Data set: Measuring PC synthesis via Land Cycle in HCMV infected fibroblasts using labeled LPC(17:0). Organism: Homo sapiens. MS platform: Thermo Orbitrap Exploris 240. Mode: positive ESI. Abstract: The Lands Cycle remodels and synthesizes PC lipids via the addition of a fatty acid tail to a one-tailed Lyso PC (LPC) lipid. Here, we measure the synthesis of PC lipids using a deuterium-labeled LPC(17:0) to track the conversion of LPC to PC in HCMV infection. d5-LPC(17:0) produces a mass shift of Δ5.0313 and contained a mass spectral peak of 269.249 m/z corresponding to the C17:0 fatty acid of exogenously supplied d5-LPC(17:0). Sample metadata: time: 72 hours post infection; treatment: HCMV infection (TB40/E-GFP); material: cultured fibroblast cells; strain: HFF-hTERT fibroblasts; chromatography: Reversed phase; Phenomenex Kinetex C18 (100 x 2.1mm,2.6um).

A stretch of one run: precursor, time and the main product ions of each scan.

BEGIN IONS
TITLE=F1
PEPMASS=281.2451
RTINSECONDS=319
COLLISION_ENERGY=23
57.9399 4
66.9687 4
73.9710 4
81.0696 4
83.0855 6
97.1012 4
101.9803 4
111.1167 5
195.9858 4
202.1480 4
247.2429 7
263.1646 5
265.2532 6
268.9574 4
281.2451 100
END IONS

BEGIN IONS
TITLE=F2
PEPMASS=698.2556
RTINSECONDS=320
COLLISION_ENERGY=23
180.8944 15
184.0731 100
221.0850 17
239.0950 43
295.1037 21
321.3975 16
369.1225 43
406.8893 15
583.4180 20
END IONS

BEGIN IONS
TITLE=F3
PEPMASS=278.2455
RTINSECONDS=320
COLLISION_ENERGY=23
66.0949 6
78.8874 7
79.9449 6
109.9369 6
128.9008 9
178.2030 7
226.9024 7
278.2453 100
END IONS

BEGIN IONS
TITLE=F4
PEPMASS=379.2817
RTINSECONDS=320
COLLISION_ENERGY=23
127.0599 2
133.0856 5
257.0460 2
379.2870 100
END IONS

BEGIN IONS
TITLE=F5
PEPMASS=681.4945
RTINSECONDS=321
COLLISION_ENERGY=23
172.2223 19
177.1122 96
182.9646 21
184.0736 100
199.1257 71
221.1386 45
243.1522 36
260.7883 24
265.1648 28
341.3423 24
353.2173 21
END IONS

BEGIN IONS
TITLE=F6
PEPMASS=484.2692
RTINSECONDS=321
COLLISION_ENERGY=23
128.1624 13
170.8826 12
177.1121 14
204.1241 13
240.7497 14
417.1535 16
428.2868 18
484.2752 100
END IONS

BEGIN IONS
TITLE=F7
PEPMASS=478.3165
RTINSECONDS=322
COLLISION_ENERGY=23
281.7856 100
282.0785 98
450.0687 99
END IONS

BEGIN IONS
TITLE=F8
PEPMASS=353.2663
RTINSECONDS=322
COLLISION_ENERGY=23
353.2661 100
END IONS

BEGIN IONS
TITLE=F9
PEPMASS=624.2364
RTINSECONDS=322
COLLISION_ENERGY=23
76.9239 87
168.8509 70
184.0737 100
187.0797 77
347.6943 73
365.1351 74
405.8651 67
595.7759 84
END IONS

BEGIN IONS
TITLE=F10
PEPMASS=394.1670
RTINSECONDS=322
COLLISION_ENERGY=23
56.9269 93
68.9740 97
333.3075 100
END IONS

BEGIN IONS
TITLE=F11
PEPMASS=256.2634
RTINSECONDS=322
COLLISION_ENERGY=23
256.2632 100
END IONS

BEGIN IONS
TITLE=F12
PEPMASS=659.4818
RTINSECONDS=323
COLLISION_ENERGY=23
176.8183 13
177.1117 85
199.1256 57
221.1383 100
243.1516 31
265.1648 30
341.3417 27
385.3662 14
435.6607 14
619.8643 15
END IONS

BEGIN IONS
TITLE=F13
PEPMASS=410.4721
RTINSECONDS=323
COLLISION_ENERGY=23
235.1869 1
263.2302 1
410.4718 100
END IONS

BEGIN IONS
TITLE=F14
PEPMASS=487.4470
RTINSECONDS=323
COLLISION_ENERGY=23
65.9337 59
82.8760 57
100.9448 62
202.0656 100
445.2727 57
END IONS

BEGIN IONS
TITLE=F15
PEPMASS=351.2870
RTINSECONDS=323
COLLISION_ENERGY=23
90.9765 1
220.0257 1
282.9050 1
351.2869 100
END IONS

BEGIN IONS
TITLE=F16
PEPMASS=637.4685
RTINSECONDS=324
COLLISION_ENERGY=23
133.0859 100
155.0992 22
177.1123 67
184.0735 13
194.7717 9
199.1256 15
203.0703 9
221.1385 47
243.1516 17
265.1645 19
268.7968 8
272.0513 8
272.8756 8
304.2079 9
318.7202 8
341.3416 18
341.3878 9
END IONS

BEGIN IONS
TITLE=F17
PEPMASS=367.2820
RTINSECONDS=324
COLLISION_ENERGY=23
89.9337 1
95.1081 1
294.9556 1
367.2820 100
END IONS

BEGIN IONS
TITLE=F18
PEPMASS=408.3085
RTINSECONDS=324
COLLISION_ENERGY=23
72.9967 79
72.9996 85
118.9631 85
132.9749 92
164.1246 87
184.1535 84
318.7930 98
397.8406 86
402.0940 100
END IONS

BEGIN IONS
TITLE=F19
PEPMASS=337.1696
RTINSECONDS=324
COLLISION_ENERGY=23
52.9920 100
104.1272 92
152.8839 83
END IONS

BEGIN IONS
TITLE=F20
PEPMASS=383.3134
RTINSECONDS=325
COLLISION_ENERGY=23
70.0110 2
85.8838 2
131.9180 2
197.0860 2
201.1945 2
315.0027 2
383.3119 100
END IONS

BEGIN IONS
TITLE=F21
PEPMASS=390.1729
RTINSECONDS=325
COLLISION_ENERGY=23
330.1127 100
END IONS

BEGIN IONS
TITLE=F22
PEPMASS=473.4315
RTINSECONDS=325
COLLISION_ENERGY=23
62.7656 100
103.6950 79
112.4283 88
129.8940 88
320.5146 91
END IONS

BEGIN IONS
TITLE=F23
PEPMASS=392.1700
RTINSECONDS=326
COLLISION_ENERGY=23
143.1073 78
147.1598 80
155.1418 94
175.1049 86
192.9123 100
325.9544 100
END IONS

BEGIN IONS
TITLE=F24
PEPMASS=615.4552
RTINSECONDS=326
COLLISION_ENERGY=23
133.0858 100
142.8174 8
155.0994 25
177.1122 75
199.1256 35
202.0889 14
221.1382 49
243.1521 16
265.1650 15
283.1740 12
309.1923 12
327.9086 9
341.3416 16
353.2180 9
370.4537 8
385.3698 16
480.8006 9
536.6848 10
END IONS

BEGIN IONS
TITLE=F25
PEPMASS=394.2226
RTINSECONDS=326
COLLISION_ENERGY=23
233.7395 73
255.0952 71
338.8333 65
358.3077 100
END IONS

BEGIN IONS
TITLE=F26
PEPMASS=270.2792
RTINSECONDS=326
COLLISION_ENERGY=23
270.1700 1
270.2791 100
END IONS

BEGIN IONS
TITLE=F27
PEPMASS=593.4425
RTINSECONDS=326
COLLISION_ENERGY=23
133.0860 100
150.1364 10
155.0992 15
159.0097 10
177.1120 58
199.1254 28
202.0658 14
221.1383 51
236.8589 12
243.1514 17
265.1639 25
279.3312 9
353.2165 10
371.4543 10
591.3579 12
END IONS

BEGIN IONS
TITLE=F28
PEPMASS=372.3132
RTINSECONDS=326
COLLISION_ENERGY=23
88.9611 1
106.0863 3
134.1177 2
152.9092 1
202.0656 2
311.2944 43
356.0703 2
372.3133 100
END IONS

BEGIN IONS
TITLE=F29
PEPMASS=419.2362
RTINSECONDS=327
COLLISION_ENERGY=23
50.9298 54
138.9919 58
209.1164 66
224.8865 54
363.1719 100
END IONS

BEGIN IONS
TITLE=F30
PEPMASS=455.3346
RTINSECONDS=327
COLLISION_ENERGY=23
51.0027 1
52.9933 1
85.0564 1
131.1094 1
151.1869 1
183.1211 1
455.3340 100
END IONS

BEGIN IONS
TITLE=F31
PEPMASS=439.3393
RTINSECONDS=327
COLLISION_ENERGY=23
73.8863 2
97.0835 2
111.9803 2
135.8820 2
349.8967 2
353.2488 3
383.1418 2
439.3402 100
END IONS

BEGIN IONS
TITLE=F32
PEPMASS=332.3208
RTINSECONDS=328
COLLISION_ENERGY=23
56.0246 2
68.0222 2
95.0856 2
140.0980 2
177.0945 2
197.2357 2
223.0448 2
332.3207 100
END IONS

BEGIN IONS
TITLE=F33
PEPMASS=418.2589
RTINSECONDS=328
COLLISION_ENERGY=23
235.9613 82
247.0029 98
253.7943 81
267.0833 79
339.7843 100
END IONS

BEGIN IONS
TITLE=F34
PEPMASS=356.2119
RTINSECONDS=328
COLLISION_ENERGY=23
73.0468 100
141.8983 57
217.0029 62
284.2946 76
286.0099 78
338.3415 91
END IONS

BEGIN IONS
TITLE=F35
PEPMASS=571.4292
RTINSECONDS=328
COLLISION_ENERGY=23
133.0859 100
175.0967 12
177.1119 66
184.1608 10
199.1257 18
221.1392 45
243.1520 23
307.1585 11
344.9045 9
428.2620 20
428.7632 12
528.3119 9
554.5865 11
564.7961 12
END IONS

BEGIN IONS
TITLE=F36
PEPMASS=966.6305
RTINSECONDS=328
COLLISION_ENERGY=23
259.1692 100
260.1726 3
339.0972 2
636.3877 2
637.4094 3
END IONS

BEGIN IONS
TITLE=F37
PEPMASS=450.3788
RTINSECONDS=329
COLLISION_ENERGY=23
50.0564 90
50.9243 88
62.0085 94
65.8878 98
84.1068 85
103.8584 100
257.2738 90
357.2575 100
END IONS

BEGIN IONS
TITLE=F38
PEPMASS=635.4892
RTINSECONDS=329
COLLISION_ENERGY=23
170.1983 39
173.1537 100
211.8113 46
306.2291 49
311.9740 43
382.1649 44
617.4105 44
END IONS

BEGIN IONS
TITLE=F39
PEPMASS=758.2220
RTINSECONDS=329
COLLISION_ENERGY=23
94.9726 3
149.0452 6
167.0557 14
184.0736 8
200.2024 4
221.0844 13
225.0427 8
239.0946 18
281.0510 34
295.1035 4
299.0617 100
300.0632 4
304.7400 5
313.1471 4
341.0193 12
355.0703 39
359.0291 30
371.7752 4
415.0367 37
429.0888 52
446.8345 4
503.1075 56
555.9574 5
563.0649 4
758.2245 9
END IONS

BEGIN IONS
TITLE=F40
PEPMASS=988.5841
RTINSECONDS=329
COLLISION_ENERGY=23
199.1882 3
202.0657 4
258.0433 2
361.0201 4
362.9882 2
379.0289 3
405.0096 9
407.0223 3
433.0038 12
451.0140 100
461.0711 5
469.0246 10
473.1444 4
479.0815 8
491.1518 3
507.0760 35
517.1324 6
525.0872 18
535.1442 14
547.2172 4
563.1395 10
581.1505 16
591.2061 7
628.4631 3
637.2129 9
647.2713 6
721.3447 4
876.2072 3
END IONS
